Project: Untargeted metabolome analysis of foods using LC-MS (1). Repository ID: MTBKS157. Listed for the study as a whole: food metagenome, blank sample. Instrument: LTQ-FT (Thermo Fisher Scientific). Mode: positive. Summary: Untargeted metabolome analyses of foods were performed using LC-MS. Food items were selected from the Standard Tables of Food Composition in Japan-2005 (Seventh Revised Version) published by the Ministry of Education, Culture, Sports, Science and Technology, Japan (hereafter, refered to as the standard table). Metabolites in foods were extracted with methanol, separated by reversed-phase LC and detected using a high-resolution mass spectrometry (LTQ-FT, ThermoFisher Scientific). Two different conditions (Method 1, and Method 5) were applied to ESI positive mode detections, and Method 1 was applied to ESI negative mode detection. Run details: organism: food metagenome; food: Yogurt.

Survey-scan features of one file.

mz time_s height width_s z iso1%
661.316 1914 2.6e5 18 - -
453.502 1914 3.0e4 32 - -
672.579 1919 7.2e4 54 - -
947.917 1919 6.3e4 14 - -
781.858 1919 3.3e4 19 - -
558.662 1924 2.0e5 19 - -
558.865 1924 2.0e5 19 - -
558.464 1924 1.7e5 19 - -
559.065 1924 1.3e5 19 - -
698.579 1924 1.1e5 19 - -
647.324 1924 7.7e4 45 1 35
379.190 1924 4.0e4 32 - -
295.492 1924 3.7e4 19 - -
295.827 1924 3.4e4 14 - -
800.982 1924 2.8e4 23 - -
788.072 1929 2.9e5 60 3 129
918.699 1929 2.8e5 19 - -
918.949 1929 2.6e5 19 - -
775.575 1929 1.0e5 19 - -
758.371 1929 8.6e4 28 - -
631.816 1929 6.8e4 23 - -
631.976 1929 5.0e4 19 - -
471.246 1933 9.1e4 18 2 57
524.585 1933 7.9e4 51 3 108
672.335 1933 4.5e4 49 - -
592.058 1938 3.3e5 70 - -
659.804 1938 3.1e5 18 2 62
860.605 1938 1.7e5 23 - -
789.877 1938 1.4e5 23 - -
861.006 1938 1.2e5 18 - -
672.330 1938 4.1e4 54 - -
632.106 1942 3.0e5 18 - -
790.379 1942 2.7e5 18 - -
790.129 1942 2.3e5 18 2 74
860.406 1942 2.1e5 18 - -
632.907 1942 1.9e5 23 - -
717.339 1942 1.4e5 18 - -
734.054 1942 1.2e5 60 3 131
717.171 1942 1.1e5 28 3 97
550.793 1947 3.0e5 60 2 85
551.546 1947 1.3e5 56 - -
614.735 1947 6.6e4 32 - -
598.326 1947 6.4e4 46 3 87
395.733 1947 6.2e4 18 - -
747.085 1947 5.3e4 78 - -
748.642 1947 4.9e4 42 - -
959.662 1947 4.4e4 55 - -
697.676 1947 3.9e4 37 - -
679.924 1947 2.7e4 46 - -
198.185 1947 2.1e4 56 - -
510.676 1947 1.5e4 51 - -
524.011 1952 9.7e4 46 - -
698.011 1952 8.6e4 46 3 88
523.759 1952 7.8e4 55 2 56
636.022 1952 6.3e4 78 - -
523.509 1952 6.1e4 46 - -
896.986 1952 4.2e4 42 2 100
510.201 1952 2.9e4 51 - -
847.058 1952 2.9e4 42 - -
630.014 1952 2.8e4 32 - -
615.795 1952 2.1e4 46 - -
266.481 1956 5.5e4 19 - -
505.778 1956 4.7e4 37 - -
757.370 1961 3.0e5 32 1 37
252.806 1961 6.3e4 14 - -
756.401 1961 6.3e4 19 - -
543.538 1961 2.8e4 51 - -
786.372 1961 2.3e4 51 - -
295.492 1965 2.4e5 14 - -
442.734 1965 1.1e5 14 - -
779.902 1965 3.2e4 65 - -
675.055 1965 2.5e4 37 - -
575.283 1970 3.6e4 91 - -
880.386 1970 3.0e4 19 - -
519.769 1970 1.3e4 19 - -
622.976 1975 1.3e5 23 3 76
506.027 1975 5.9e4 78 - -
551.790 1975 4.4e4 28 - -
471.245 1979 3.3e5 14 2 42
688.359 1979 2.2e4 32 - -
506.275 1984 3.8e4 51 - -
674.700 1984 3.6e4 51 - -
395.732 1989 2.2e5 18 - -
736.313 1989 1.1e5 14 2 58
933.978 1993 7.5e4 36 2 114
363.106 1993 6.0e4 27 - -
342.175 1993 3.7e4 45 - -
698.016 1993 3.1e4 36 - -
492.249 1998 2.9e5 18 - -
715.007 1998 1.8e5 18 - -
622.988 1998 1.8e5 22 3 103
871.608 1998 1.5e5 18 - -
529.239 1998 1.2e5 22 - -
674.362 1998 1.2e5 22 - -
532.915 1998 9.8e4 27 3 79
205.097 1998 8.8e4 27 - -
781.358 1998 8.4e4 13 - -
231.170 1998 7.4e4 18 - -
687.750 1998 4.0e4 32 - -
1122.344 1998 3.5e4 31 - -
714.506 2002 3.1e5 13 3 126
266.481 2002 3.0e5 13 3 52
990.440 2002 2.4e5 36 1 49
698.873 2002 2.4e5 31 2 78
412.547 2002 2.3e5 22 3 59
857.004 2002 2.2e5 18 - -
618.316 2002 2.1e5 32 2 67
495.722 2002 1.6e5 27 2 38
534.783 2002 1.2e5 27 - -
613.786 2002 1.0e5 55 - -
962.238 2002 7.8e4 22 - -
562.070 2002 7.6e4 27 - -
612.644 2002 7.6e4 31 - -
517.714 2002 7.1e4 27 - -
677.019 2002 6.1e4 31 - -
560.318 2002 5.3e4 73 - -
518.835 2002 3.9e4 27 - -
518.459 2002 3.6e4 55 - -
584.232 2002 2.6e4 18 - -
839.159 2002 2.5e4 45 - -
520.333 2002 2.3e4 22 - -
671.960 2002 2.3e4 96 - -
562.508 2002 2.3e4 22 - -
593.805 2006 1.1e5 27 - -
799.372 2006 3.6e4 22 - -
996.584 2011 2.8e5 22 - -
716.360 2011 6.9e4 23 - -
703.867 2016 2.6e5 18 2 69
604.967 2025 1.4e5 37 3 102
736.768 2025 3.4e4 32 - -
572.805 2025 2.6e4 23 - -
699.704 2025 2.1e4 18 - -
602.836 2029 2.4e5 14 - -
508.266 2029 1.7e5 27 - -
602.584 2029 1.5e5 18 2 115
754.753 2029 1.4e5 13 - -
654.321 2034 3.2e5 18 2 67
754.551 2034 1.4e5 18 - -
875.475 2034 1.4e5 18 - -
459.243 2034 5.5e4 23 - -
519.713 2038 2.9e5 40 1 28
381.231 2038 8.1e4 18 - -
761.456 2038 6.9e4 14 - -
688.855 2038 6.7e4 36 - -
341.487 2038 5.0e4 36 - -
687.750 2038 4.1e4 23 - -
482.101 2038 2.3e4 18 - -
1101.469 2043 2.1e5 14 - -
551.239 2043 1.6e5 14 2 49
519.248 2048 1.9e5 44 3 110
538.621 2052 3.1e5 22 3 85
1007.995 2052 3.1e5 18 2 108
1022.454 2052 2.9e5 40 1 52
1006.482 2052 1.6e5 36 - -
543.208 2052 6.2e4 27 - -
1003.474 2052 4.7e4 31 - -
511.729 2052 4.6e4 40 - -
838.432 2056 2.9e5 36 - -
520.217 2056 1.3e5 44 - -
674.637 2056 1.2e5 13 - -
739.363 2056 1.1e5 36 - -
778.378 2056 1.0e5 39 2 88
506.234 2056 8.6e4 22 - -
506.484 2056 7.8e4 31 - -
573.298 2056 6.5e4 27 - -
1038.426 2056 6.5e4 22 - -
504.732 2056 5.8e4 31 - -
760.425 2061 2.7e5 22 3 107
617.679 2061 2.2e5 26 3 129
607.330 2061 2.1e5 26 2 97
571.323 2061 1.5e5 30 - -
346.811 2061 1.4e5 40 3 58
809.773 2061 1.3e5 30 3 74
608.082 2061 1.3e5 30 - -
990.544 2061 1.3e5 22 - -
562.949 2061 1.2e5 39 - -
517.719 2061 1.1e5 44 - -
561.193 2061 9.1e4 85 - -
638.311 2061 7.5e4 31 - -
610.565 2061 6.3e4 57 - -
847.058 2061 6.2e4 44 - -
561.632 2061 4.2e4 31 - -
684.756 2065 2.9e5 17 - -
984.024 2065 2.7e5 17 - -
614.736 2065 1.2e5 35 - -
962.239 2065 1.1e5 48 - -
562.070 2065 1.0e5 44 - -
612.644 2065 9.2e4 61 - -
677.013 2065 8.7e4 17 - -
1120.604 2065 8.4e4 21 - -
927.016 2065 8.3e4 22 - -
563.831 2065 5.4e4 57 - -
483.071 2065 5.4e4 39 - -
723.088 2070 1.9e5 21 - -
926.516 2070 1.6e5 30 - -
926.030 2070 1.5e5 21 - -
964.820 2070 1.2e5 44 - -
967.414 2070 1.1e5 61 - -
1124.109 2070 8.2e4 53 - -
568.776 2070 7.9e4 17 - -
